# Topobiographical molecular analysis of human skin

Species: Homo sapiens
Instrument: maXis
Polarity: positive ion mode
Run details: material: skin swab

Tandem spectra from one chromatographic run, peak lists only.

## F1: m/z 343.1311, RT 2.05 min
91.8927 | 5
92.0567 | 6
105.0028 | 8
105.0328 | 60
106.0374 | 11
108.0192 | 6
120.0084 | 7
125.0222 | 11
125.0594 | 5
132.9674 | 6
138.0268 | 5
147.0485 | 9
153.0495 | 7
159.0803 | 6
162.8972 | 6
163.0753 | 100
163.1054 | 5
165.0537 | 6
171.0984 | 6
181.0489 | 23
182.0191 | 5
182.0620 | 5
199.0588 | 11
200.1432 | 5
201.1261 | 6
257.0963 | 6
261.0219 | 5
270.1017 | 5
285.0169 | 5
292.0859 | 6
299.1969 | 7
310.1812 | 6
317.1855 | 5
318.1245 | 6
325.0900 | 6
328.2256 | 5

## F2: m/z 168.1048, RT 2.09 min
94.0360 | 3
95.0471 | 3
102.9612 | 3
111.0386 | 3
112.0473 | 7
113.9063 | 4
113.9955 | 3
115.0066 | 4
117.0918 | 15
118.0918 | 7
120.0803 | 3
120.8944 | 3
122.0427 | 3
124.0320 | 3
125.0591 | 3
126.0280 | 4
126.0553 | 4
127.1090 | 4
131.1063 | 12
132.0360 | 4
132.0589 | 8
132.1100 | 6
138.0407 | 3
139.0757 | 4
141.0582 | 6
141.1393 | 3
142.0549 | 7
145.0997 | 5
147.0349 | 6
148.0770 | 7
149.0257 | 3
149.1166 | 100
150.1225 | 11
151.0794 | 3
151.1174 | 6
166.0916 | 6

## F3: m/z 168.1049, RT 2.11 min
94.0341 | 2
96.9938 | 2
103.0418 | 2
111.0047 | 3
112.0466 | 9
115.0076 | 3
116.0597 | 2
117.0923 | 22
118.0974 | 2
121.0256 | 2
121.0514 | 7
124.0652 | 2
129.0215 | 6
131.1068 | 17
132.0626 | 3
132.1102 | 5
133.0477 | 2
134.0357 | 3
139.9841 | 2
141.0619 | 5
141.0903 | 2
143.9928 | 2
146.0400 | 2
147.0293 | 2
148.0373 | 2
148.0731 | 5
149.1173 | 100
150.1198 | 8
151.0390 | 2
151.1222 | 3
152.0084 | 2
159.0878 | 2
163.0241 | 2
166.0913 | 2

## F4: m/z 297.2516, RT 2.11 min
117.0902 | 25
131.0439 | 6
131.1065 | 40
132.1087 | 11
133.0861 | 11
135.0466 | 5
136.0750 | 10
137.0403 | 6
137.0752 | 7
137.0939 | 6
140.0476 | 6
141.0660 | 8
148.9716 | 6
149.1164 | 100
150.1193 | 11
162.0381 | 8
167.0728 | 6
168.0909 | 7
170.1063 | 7
177.1299 | 6
179.1840 | 7
185.0738 | 7
187.0673 | 7
194.0884 | 7
206.2024 | 6
235.1325 | 6
257.2399 | 11
260.1050 | 9
263.1216 | 7
272.0888 | 7
279.0465 | 9
282.0572 | 6
283.1721 | 11

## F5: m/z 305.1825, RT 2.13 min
91.0541 | 4
92.0682 | 4
94.0410 | 10
107.0461 | 4
110.1082 | 4
120.0825 | 4
121.0300 | 4
122.0362 | 25
123.0422 | 4
127.0395 | 7
137.0598 | 100
138.0631 | 3
139.0611 | 5
149.0669 | 4
152.0625 | 9
153.0676 | 11
155.0337 | 4
160.1354 | 4
165.1254 | 4
167.0703 | 4
168.0857 | 5
171.0828 | 4
176.0836 | 4
181.0654 | 4
182.0728 | 4
191.0754 | 4
209.0560 | 4
213.1089 | 4
241.0857 | 6
242.1014 | 4
255.1076 | 4
273.1144 | 7
279.0765 | 4
285.0035 | 4
286.1056 | 4
299.1419 | 4

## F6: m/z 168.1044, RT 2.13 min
103.0358 | 4
109.0301 | 3
109.0986 | 5
110.0331 | 4
110.9778 | 3
112.0451 | 9
116.0512 | 4
117.0947 | 4
118.0928 | 3
118.9999 | 4
120.0847 | 4
123.0353 | 5
129.0207 | 5
131.1067 | 8
132.1068 | 4
133.0638 | 3
134.0312 | 5
135.0806 | 4
141.0046 | 5
141.0601 | 3
141.0944 | 3
143.1019 | 4
148.0727 | 3
149.0615 | 4
149.0943 | 3
149.1161 | 100
150.0292 | 4
150.0950 | 5
150.1218 | 15
151.0148 | 4
151.0720 | 5
153.0914 | 3
159.0853 | 4
164.1406 | 5
166.1483 | 4

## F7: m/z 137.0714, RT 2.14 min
91.0522 | 29
94.0391 | 64
107.0841 | 29
112.0442 | 83
114.9998 | 26
121.0515 | 100
122.0356 | 40
123.0398 | 32
129.0230 | 29

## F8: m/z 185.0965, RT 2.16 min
95.0136 | 5
97.0288 | 7
97.9681 | 15
98.9735 | 6
109.0301 | 5
110.0340 | 6
111.0450 | 12
112.0466 | 6
113.9648 | 6
119.0845 | 5
121.0366 | 7
123.0812 | 5
125.0591 | 31
125.0950 | 5
126.0599 | 9
127.0933 | 5
138.0301 | 7
138.0571 | 7
139.0484 | 11
140.0454 | 9
141.9592 | 5
142.0431 | 5
142.9664 | 6
147.0318 | 5
153.0547 | 100
154.0612 | 36
155.9809 | 6
157.0850 | 5
159.9686 | 10
166.9599 | 6
169.0506 | 5
170.0564 | 15
172.0673 | 5
176.0731 | 7
179.0670 | 5
183.0642 | 5

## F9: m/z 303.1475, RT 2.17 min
92.9977 | 3
94.0403 | 12
105.0294 | 3
118.0755 | 2
122.0373 | 10
123.0059 | 3
123.0410 | 3
132.0885 | 3
135.0436 | 3
137.0593 | 100
138.0631 | 17
139.0687 | 3
143.1186 | 3
144.0597 | 2
145.0638 | 2
147.1113 | 3
152.0612 | 4
153.0728 | 5
159.0879 | 3
161.1056 | 3
170.0882 | 3
171.1000 | 3
181.0641 | 4
182.0719 | 4
207.0771 | 3
220.0378 | 3
225.0970 | 2
227.1044 | 4
237.0818 | 3
240.1163 | 2
241.0854 | 3
253.0846 | 6
263.0573 | 3
273.1107 | 7
296.1610 | 3
301.1399 | 3

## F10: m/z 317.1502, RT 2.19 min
105.0328 | 35
115.1192 | 5
121.0234 | 4
123.0552 | 4
127.0364 | 5
148.8286 | 5
149.0594 | 100
150.0637 | 17
155.0684 | 6
163.0394 | 4
163.0801 | 4
167.0678 | 4
171.1002 | 63
172.0977 | 5
178.0574 | 4
179.0351 | 4
180.0335 | 4
183.0642 | 4
193.0898 | 4
196.9801 | 5
197.0803 | 13
199.1809 | 4
205.0250 | 5
205.0965 | 5
211.1028 | 5
219.0273 | 4
221.0787 | 6
221.1097 | 4
235.9993 | 4
251.0883 | 7
263.0851 | 12
264.0970 | 5
267.1396 | 4
273.0803 | 5
281.1018 | 12
315.1476 | 4

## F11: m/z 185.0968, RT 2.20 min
95.0152 | 10
95.0471 | 7
97.0612 | 5
97.9714 | 7
105.0721 | 6
107.0893 | 6
108.0689 | 6
110.0371 | 13
111.0763 | 6
113.9612 | 6
116.9741 | 6
123.0452 | 10
123.0804 | 9
125.0584 | 27
125.0928 | 6
128.0432 | 6
128.0770 | 6
134.1048 | 6
139.0368 | 10
141.0941 | 12
141.9612 | 7
142.0596 | 6
143.9523 | 6
145.0302 | 6
145.9276 | 6
147.0824 | 7
151.0734 | 6
153.0551 | 100
154.0615 | 52
155.0696 | 17
165.0487 | 7
166.1336 | 7
167.1053 | 15
168.0999 | 6
169.0859 | 6
170.0856 | 6

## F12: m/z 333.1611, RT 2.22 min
99.0408 | 4
105.0329 | 23
107.0491 | 4
118.0625 | 4
121.0300 | 4
122.0363 | 16
123.0434 | 11
124.0342 | 4
124.0542 | 4
137.0598 | 89
138.0633 | 6
139.0588 | 8
142.0620 | 5
146.0562 | 7
147.0414 | 4
149.0596 | 62
150.0652 | 6
151.0449 | 5
153.0693 | 5
165.0692 | 5
167.0700 | 100
168.0731 | 6
169.0618 | 7
188.0696 | 15
193.0760 | 4
205.0994 | 8
211.0964 | 4
228.0853 | 4
239.0729 | 6
268.0633 | 5
283.0981 | 14
284.0987 | 5
303.1194 | 18
304.1238 | 6
315.1253 | 9
333.1648 | 5

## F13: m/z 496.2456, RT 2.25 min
98.9759 | 4
110.9711 | 4
115.0394 | 8
125.0598 | 17
133.0487 | 15
135.0459 | 7
153.0547 | 26
154.0617 | 15
155.0320 | 4
155.0617 | 4
170.0557 | 14
178.0598 | 5
182.0553 | 4
185.0810 | 100
186.0837 | 13
191.0699 | 5
194.0585 | 9
197.0806 | 8
204.0780 | 6
209.0809 | 24
221.0457 | 4
221.0810 | 8
227.0909 | 29
228.0959 | 6
251.0914 | 4
281.1022 | 39
282.1079 | 6
295.1060 | 7
299.1122 | 14
317.1218 | 20
318.1248 | 5
337.0996 | 4
347.1359 | 12
351.1067 | 4
406.1252 | 5
453.1278 | 11

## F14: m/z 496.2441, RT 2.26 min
107.0132 | 6
115.0393 | 11
123.0429 | 8
125.0592 | 24
133.0497 | 14
145.0479 | 7
153.0541 | 33
154.0605 | 25
155.0386 | 6
163.0394 | 8
181.0830 | 6
183.0749 | 7
185.0809 | 100
186.0827 | 10
194.0586 | 7
197.0798 | 19
201.0072 | 11
209.0811 | 48
210.0863 | 7
211.9929 | 6
215.0231 | 6
227.0904 | 42
251.0931 | 13
277.0904 | 8
280.0739 | 6
281.1006 | 26
299.1128 | 13
310.1357 | 10
312.1243 | 6
317.1235 | 31
337.1092 | 10
347.1302 | 13
348.1361 | 6
402.1414 | 6
429.1588 | 6
453.1335 | 11

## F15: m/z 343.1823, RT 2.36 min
97.0641 | 6
105.0338 | 37
106.0405 | 5
111.1141 | 7
115.0531 | 5
116.0855 | 6
121.1088 | 7
151.0710 | 7
159.0278 | 6
163.0758 | 100
164.0786 | 20
167.0858 | 7
174.0999 | 6
195.0760 | 5
199.0562 | 6
210.9925 | 7
211.1081 | 7
213.1671 | 6
227.0955 | 8
251.0936 | 6
289.1035 | 5
299.1249 | 5
302.9231 | 8
305.1107 | 7
324.1035 | 5
327.2036 | 6
330.2031 | 6
340.1953 | 6
341.0944 | 6
341.1404 | 7

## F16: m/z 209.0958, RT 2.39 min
95.0864 | 24
97.0602 | 16
99.0487 | 18
105.0345 | 60
107.0523 | 18
109.0613 | 17
113.0588 | 20
121.0694 | 18
123.0794 | 31
125.0973 | 16
125.9817 | 16
129.0758 | 20
131.0850 | 18
135.1153 | 21
137.0939 | 18
138.9721 | 18
143.0853 | 18
149.0593 | 100
149.0962 | 91
151.1125 | 36
152.0403 | 18
161.0980 | 19
161.1367 | 24
163.1030 | 17
165.1267 | 25
166.1080 | 22
169.1219 | 24
178.9075 | 17
179.0041 | 18
193.0042 | 18
197.0133 | 18
198.0643 | 21
199.0674 | 18
203.9985 | 17
207.1004 | 33
207.1395 | 23

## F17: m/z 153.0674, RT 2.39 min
90.0211 | 8
93.0327 | 27
103.0560 | 8
105.0701 | 6
107.0975 | 7
108.0896 | 9
109.0237 | 7
110.0366 | 14
112.0782 | 9
113.9679 | 11
123.0794 | 7
125.0596 | 100
126.0622 | 14
129.9696 | 8
131.0365 | 9
132.0223 | 7
135.0367 | 8
137.0590 | 7
140.0266 | 7
140.0420 | 8
145.0135 | 9
147.0318 | 7
151.0663 | 11

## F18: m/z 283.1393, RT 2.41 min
99.0586 | 15
100.0545 | 14
109.0612 | 17
109.1007 | 14
121.0978 | 15
128.0635 | 13
141.0897 | 13
155.0684 | 16
157.1128 | 14
168.0742 | 14
171.0106 | 13
173.0442 | 17
200.0701 | 19
203.0114 | 13
204.0212 | 16
209.1136 | 13
211.0040 | 13
212.9987 | 13
224.0494 | 19
225.0494 | 17
226.0479 | 14
231.9876 | 18
238.1484 | 14
241.1032 | 16
244.0762 | 17
248.0748 | 13
253.0128 | 17
257.9771 | 13
259.0273 | 14
260.0282 | 17
265.1413 | 52
265.1835 | 14
266.1461 | 19
268.1219 | 17
277.1202 | 16
281.1381 | 100

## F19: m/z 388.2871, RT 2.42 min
95.0852 | 2
110.0693 | 2
120.0849 | 2
123.0823 | 3
128.8681 | 1
131.0723 | 1
133.0868 | 48
134.0877 | 2
135.1011 | 1
149.0959 | 2
171.1018 | 1
177.1122 | 24
178.1171 | 3
189.1262 | 2
207.0657 | 1
207.1381 | 9
209.1532 | 3
221.1388 | 10
222.1425 | 2
227.1644 | 2
239.1486 | 4
243.0491 | 1
265.1628 | 3
283.1786 | 5
284.1796 | 2
295.1081 | 1
309.1905 | 2
327.2005 | 3
328.2026 | 2
353.2094 | 2
371.2275 | 100
372.2293 | 26
373.2370 | 6
374.2251 | 2
385.1896 | 1
385.4003 | 1

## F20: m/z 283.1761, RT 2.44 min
106.0343 | 25
119.0823 | 23
141.0566 | 23
143.0710 | 24
151.0441 | 24
151.0710 | 22
153.0939 | 23
154.9867 | 24
163.1512 | 25
174.9720 | 24
193.0815 | 23
193.9860 | 25
197.0144 | 23
201.1854 | 24
202.0719 | 28
211.0935 | 23
223.0987 | 22
225.0207 | 23
243.0615 | 31
255.9563 | 22
264.0935 | 24
265.1386 | 100
267.1688 | 26
269.1582 | 24
281.0943 | 39
281.1336 | 57

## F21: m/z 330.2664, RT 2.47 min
90.9232 | 6
105.0336 | 9
105.0701 | 5
107.0474 | 4
115.0616 | 7
127.0036 | 5
132.0956 | 5
141.0519 | 7
149.0592 | 100
150.0605 | 12
157.0729 | 5
159.1185 | 5
167.0678 | 5
173.0566 | 5
177.0479 | 5
183.1045 | 4
185.1647 | 7
192.0854 | 5
193.0815 | 5
197.9356 | 5
199.1473 | 14
200.1461 | 9
201.1224 | 5
211.1253 | 5
213.1582 | 5
225.0207 | 5
231.1673 | 4
239.0606 | 5
254.0892 | 5
261.0873 | 7
272.1874 | 5
283.1184 | 5
285.0674 | 6
298.0631 | 6
299.0800 | 6
328.1753 | 6

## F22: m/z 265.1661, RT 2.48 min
91.0522 | 24
103.0540 | 23
111.0435 | 24
115.0522 | 22
119.0847 | 51
128.0603 | 30
129.0697 | 22
141.0685 | 35
159.0796 | 39
159.1152 | 34
160.0567 | 24
161.0925 | 35
162.0585 | 23
173.9661 | 22
175.0723 | 80
177.0057 | 28
183.1167 | 29
187.1127 | 43
188.0586 | 22
189.0897 | 50
190.0955 | 31
193.0843 | 100
194.0913 | 22
201.1243 | 23
211.1119 | 32
212.0679 | 23
217.1211 | 45
221.0743 | 23
229.1203 | 38
231.1223 | 27
236.0898 | 42
247.1315 | 85
251.0909 | 22
257.0646 | 23
260.1020 | 24
263.1831 | 24

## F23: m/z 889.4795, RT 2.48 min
131.0859 | 10
145.1021 | 9
175.0798 | 9
185.1335 | 10
193.0839 | 13
199.1123 | 11
201.1234 | 11
212.1465 | 10
213.0916 | 9
229.1233 | 10
235.1327 | 9
235.8558 | 9
240.0701 | 10
250.1587 | 10
265.1426 | 100
266.1400 | 15
303.0927 | 9
331.0706 | 9
337.1144 | 11
348.1443 | 9
371.2578 | 10
399.1635 | 9
427.2047 | 9
438.1439 | 9
445.2025 | 32
446.2116 | 10
527.1746 | 9
537.5933 | 9
572.1546 | 11
579.1564 | 10
609.1609 | 9
660.1021 | 10
703.7111 | 10
729.2352 | 11
843.9691 | 10
880.2567 | 12

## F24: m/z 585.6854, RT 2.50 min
116.0491 | 35
119.0823 | 43
129.1040 | 46
189.0835 | 40
237.1203 | 38
253.1140 | 45
257.1060 | 38
265.0929 | 60
269.1159 | 35
281.1406 | 69
283.1542 | 100
285.1984 | 43
317.0971 | 35
333.1177 | 42
337.1063 | 100
338.1030 | 49
365.1356 | 65
366.1417 | 38
412.6550 | 37
415.2116 | 37
422.1687 | 37
435.7664 | 48
459.4904 | 42
460.2579 | 43
476.5452 | 37
478.1873 | 43
479.2749 | 42
483.1874 | 37
504.2514 | 43
506.5480 | 49
529.6290 | 42
532.3000 | 46
551.5547 | 48
566.5230 | 40
567.6263 | 37
576.3046 | 46

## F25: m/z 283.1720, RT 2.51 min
105.0334 | 17
111.0030 | 23
117.0709 | 21
123.0464 | 20
125.0950 | 21
139.1222 | 21
141.0566 | 18
151.0783 | 18
153.9883 | 18
155.0882 | 17
175.1324 | 19
176.9633 | 29
183.0992 | 17
197.0638 | 18
199.0702 | 23
202.0211 | 18
206.1625 | 22
207.1000 | 17
209.1884 | 18
210.0837 | 20
220.8851 | 20
223.1248 | 18
231.1072 | 19
243.2383 | 18
247.2456 | 17
248.2408 | 17
251.0872 | 18
252.0175 | 17
257.0900 | 17
263.1315 | 30
265.1434 | 48
266.1469 | 13
281.1354 | 100

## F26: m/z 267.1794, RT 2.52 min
95.0859 | 38
108.9367 | 39
111.8678 | 41
127.0417 | 36
137.0287 | 33
139.1081 | 32
142.0265 | 39
151.0441 | 35
160.9870 | 32
176.0625 | 38
179.1735 | 36
181.1216 | 36
184.0555 | 36
186.0246 | 36
196.0185 | 36
199.0702 | 35
207.1065 | 38
209.0848 | 39
209.1116 | 73
211.1047 | 33
217.1158 | 36
221.1600 | 33
228.0312 | 33
230.1620 | 33
230.8744 | 32
233.0700 | 32
245.0713 | 32
247.1299 | 36
249.1066 | 36
249.1585 | 61
250.0863 | 36
250.1460 | 36
251.1287 | 61
265.1008 | 100
265.1443 | 95
265.2580 | 38

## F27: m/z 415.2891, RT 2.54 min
97.0700 | 6
108.0565 | 6
131.0717 | 6
133.0860 | 100
134.0873 | 8
165.0871 | 5
175.0959 | 14
176.9845 | 6
177.1127 | 72
178.1108 | 9
180.1223 | 7
181.0468 | 6
185.0821 | 6
186.1304 | 6
201.0050 | 5
211.0878 | 6
221.1411 | 25
222.1341 | 6
237.1493 | 6
249.0655 | 7
251.0621 | 6
251.0873 | 6
251.1188 | 7
254.0196 | 6
257.1220 | 6
265.1666 | 11
283.1757 | 17
286.1057 | 6
296.1029 | 7
299.0836 | 7
309.1912 | 9
313.0315 | 6
318.9091 | 6
327.2028 | 19
371.2236 | 15
403.6771 | 7

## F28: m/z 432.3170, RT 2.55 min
106.1142 | 2
119.0520 | 2
120.0833 | 3
131.0698 | 5
132.8438 | 2
133.0859 | 19
134.0902 | 4
136.0766 | 10
149.0591 | 3
166.0870 | 3
177.1119 | 18
187.0647 | 2
192.1013 | 5
202.0901 | 3
219.1208 | 2
221.1394 | 9
237.1239 | 10
238.1222 | 4
239.1484 | 3
249.1264 | 3
265.1188 | 18
265.1649 | 5
266.1205 | 6
267.1348 | 7
268.1342 | 4
309.1872 | 4
323.1770 | 2
327.1965 | 4
371.2257 | 7
397.2516 | 2
415.2533 | 100
416.2594 | 14
417.2613 | 6
427.2704 | 2
429.2129 | 3
430.1996 | 4

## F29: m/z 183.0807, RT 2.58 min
95.0499 | 19
96.0509 | 5
97.0271 | 5
107.0111 | 7
107.0893 | 4
108.0214 | 5
108.0503 | 5
109.0322 | 4
113.9616 | 6
114.9465 | 5
119.0867 | 5
121.0607 | 5
121.1022 | 5
123.0111 | 4
123.0443 | 100
123.0784 | 6
124.0472 | 17
125.0224 | 9
125.0575 | 5
125.0973 | 7
133.0180 | 4
137.0637 | 5
137.0986 | 5
140.0477 | 33
144.0430 | 5
149.9806 | 5
151.0368 | 7
153.0486 | 4
155.0711 | 53
156.0760 | 13
162.0838 | 5
165.0897 | 5
177.0475 | 5
181.0530 | 5
181.0842 | 5

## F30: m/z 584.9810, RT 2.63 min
163.0750 | 95
181.0467 | 98
251.0871 | 66
251.1673 | 68
257.1307 | 61
271.1157 | 63
337.0990 | 80
345.2216 | 76
351.1728 | 100
353.1594 | 71
355.1575 | 61
365.1343 | 76
369.1916 | 59
375.2064 | 66
449.6553 | 66
450.7863 | 100
459.2601 | 66
459.9251 | 76
476.7621 | 63
482.1738 | 59
484.9283 | 59
485.2568 | 68
490.5993 | 78
490.9411 | 66
493.8221 | 66
498.2727 | 59
524.9944 | 66
525.9698 | 61
546.0720 | 61
550.6116 | 61
552.6093 | 63
557.3178 | 93
557.8436 | 61
581.6315 | 61
582.9562 | 61
583.2946 | 66

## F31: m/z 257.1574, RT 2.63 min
103.0843 | 48
105.0354 | 43
111.0805 | 78
115.0573 | 50
121.0715 | 48
123.1170 | 50
136.1248 | 56
137.0962 | 46
139.0377 | 61
139.0783 | 41
145.1236 | 41
148.0799 | 41
153.1270 | 52
163.0740 | 46
164.1482 | 46
171.9499 | 59
177.0109 | 46
177.1670 | 52
179.1681 | 54
181.1296 | 43
185.1225 | 41
188.0831 | 43
197.1000 | 46
198.1454 | 54
200.0645 | 52
201.0979 | 43
207.1355 | 50
219.1008 | 41
220.1351 | 56
223.0969 | 50
235.0856 | 59
239.0913 | 41
239.1497 | 54
240.1871 | 56
251.0682 | 43
255.1393 | 100

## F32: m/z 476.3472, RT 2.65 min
133.0860 | 23
134.0889 | 1
175.0987 | 1
177.1126 | 17
178.1151 | 2
221.1384 | 7
222.1422 | 2
239.1487 | 2
265.1643 | 4
267.1536 | 1
309.1898 | 3
327.2008 | 2
353.2149 | 2
371.2281 | 3
415.2515 | 4
416.2550 | 1
441.2704 | 1
459.2799 | 100
460.2830 | 15
461.2855 | 5

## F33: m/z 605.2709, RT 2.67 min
110.0915 | 19
131.0531 | 21
131.0827 | 17
132.1000 | 18
151.1101 | 19
158.0863 | 16
168.0433 | 17
187.1409 | 18
188.0777 | 16
208.1343 | 19
211.0965 | 17
227.0655 | 17
227.1674 | 20
247.1456 | 20
249.1104 | 34
256.0359 | 18
263.1170 | 26
265.1410 | 23
267.0226 | 17
267.1218 | 25
267.1541 | 36
290.0711 | 18
315.1069 | 19
365.0696 | 18
365.1310 | 58
401.1721 | 26
440.1480 | 19
443.2361 | 48
480.1317 | 18
492.2727 | 17
495.1621 | 17
602.2063 | 100
602.5800 | 20
602.7065 | 69
603.2056 | 66
603.7170 | 19

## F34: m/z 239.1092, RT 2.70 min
95.0840 | 23
107.0523 | 27
108.0565 | 20
109.0648 | 26
109.1007 | 27
115.0531 | 19
117.0946 | 19
121.0629 | 19
131.0532 | 21
133.0547 | 20
134.9328 | 21
155.0561 | 20
159.1205 | 22
163.0752 | 100
166.0850 | 22
167.1038 | 33
170.0624 | 27
177.0877 | 25
178.0999 | 20
181.0548 | 33
187.1137 | 21
189.0899 | 39
191.1360 | 22
192.1020 | 23
195.1371 | 21
197.0974 | 24
198.1260 | 21
201.0916 | 37
212.0886 | 24
219.0274 | 22
219.0621 | 22
219.1044 | 71
220.1067 | 23
221.1119 | 43
237.1101 | 48
237.1432 | 33

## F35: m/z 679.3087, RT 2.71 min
120.0847 | 5
121.0585 | 5
149.0605 | 5
151.0343 | 5
157.0730 | 5
163.0700 | 5
170.0520 | 5
179.0405 | 5
221.0891 | 6
222.1133 | 6
226.1437 | 5
233.0974 | 5
254.0164 | 6
264.9926 | 6
279.0634 | 5
298.1182 | 5
314.1018 | 6
316.1243 | 5
325.2213 | 6
337.1044 | 52
338.1086 | 9
341.1826 | 7
358.2070 | 7
365.1353 | 100
366.1430 | 26
367.2059 | 10
369.1193 | 6
404.0647 | 5
452.1593 | 5
529.1716 | 5
538.6589 | 5
555.0814 | 5
623.2970 | 5
655.7111 | 6
673.6060 | 5
676.3110 | 5

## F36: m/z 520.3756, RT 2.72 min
105.0722 | 2
111.0931 | 2
117.0945 | 2
125.0661 | 3
133.0853 | 17
134.0922 | 4
177.1117 | 13
189.0918 | 2
193.0954 | 2
201.0875 | 4
218.0750 | 2
219.0097 | 2
219.1022 | 9
221.0891 | 2
221.1370 | 3
222.1380 | 2
239.1509 | 3
245.9967 | 2
265.1644 | 4
266.1740 | 3
309.1891 | 11
310.1972 | 2
327.2012 | 3
337.0994 | 5
338.1101 | 2
353.2166 | 4
371.2241 | 2
397.2409 | 3
415.2545 | 4
441.2625 | 3
459.2849 | 7
485.2866 | 2
498.5016 | 3
503.3044 | 100
504.3109 | 25
505.3113 | 8

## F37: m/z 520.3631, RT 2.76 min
107.0852 | 10
108.0503 | 9
127.0395 | 10
133.0860 | 17
139.0823 | 11
151.0392 | 9
157.0645 | 12
174.0699 | 9
177.1119 | 11
186.0978 | 9
201.0962 | 11
207.0600 | 14
219.1040 | 42
219.1391 | 10
221.1372 | 14
223.1396 | 10
225.1102 | 10
229.9871 | 9
249.1031 | 10
265.1626 | 32
279.1231 | 19
283.1585 | 12
291.1198 | 13
309.1683 | 13
321.9485 | 10
413.6815 | 11
415.2506 | 13
433.4492 | 10
459.2847 | 13
460.2920 | 10
499.5075 | 10
503.3060 | 100
504.3177 | 36
505.3004 | 11
513.2838 | 12
517.2828 | 13

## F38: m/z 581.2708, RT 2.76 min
95.0462 | 13
116.0715 | 9
127.0536 | 11
143.0853 | 17
145.1036 | 9
153.0536 | 9
172.0942 | 9
173.0593 | 10
183.0708 | 12
186.0652 | 10
187.0710 | 10
193.0954 | 11
205.0882 | 16
217.0829 | 14
218.0947 | 15
231.1041 | 10
233.1167 | 69
234.1173 | 14
265.0921 | 13
265.1379 | 14
267.1583 | 40
268.1589 | 11
269.1387 | 14
291.1165 | 13
295.1934 | 10
337.1025 | 66
338.1031 | 10
365.1400 | 13
371.1469 | 15
372.1518 | 11
401.1601 | 100
402.1602 | 14
403.1736 | 76
404.1783 | 22
419.1717 | 21
555.5872 | 10

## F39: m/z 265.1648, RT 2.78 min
107.0564 | 33
121.1013 | 37
127.0059 | 35
128.0613 | 42
129.0781 | 35
132.0520 | 37
134.0635 | 39
137.0963 | 35
139.0800 | 42
154.0747 | 33
155.0561 | 44
159.0052 | 46
160.9895 | 35
167.0653 | 37
171.0881 | 37
174.1314 | 33
177.0983 | 40
179.0006 | 35
189.0935 | 63
193.0867 | 46
194.0664 | 39
205.0895 | 72
211.0647 | 35
211.1156 | 37
213.0336 | 44
215.0583 | 42
229.1527 | 39
230.0746 | 51
231.1353 | 40
235.9841 | 35
239.0730 | 100
243.1050 | 42
247.0738 | 40
247.1300 | 49
247.1563 | 35
263.1312 | 47

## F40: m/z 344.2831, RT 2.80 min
95.0510 | 2
105.0332 | 18
109.0284 | 2
109.0654 | 3
122.0933 | 2
123.0464 | 3
124.0874 | 2
127.0378 | 2
127.1157 | 2
132.1411 | 2
140.0446 | 3
145.0485 | 3
155.0678 | 4
163.0753 | 45
164.0781 | 19
169.0862 | 3
181.0491 | 100
182.0536 | 10
185.1199 | 2
185.1642 | 27
186.1673 | 3
199.0611 | 7
213.1577 | 21
214.1625 | 5
226.0420 | 2
231.1679 | 12
243.0554 | 2
247.1644 | 2
250.0455 | 2
283.0817 | 2
297.1234 | 2
299.0831 | 3
303.0926 | 2
325.0890 | 10
326.0933 | 3
327.1245 | 2
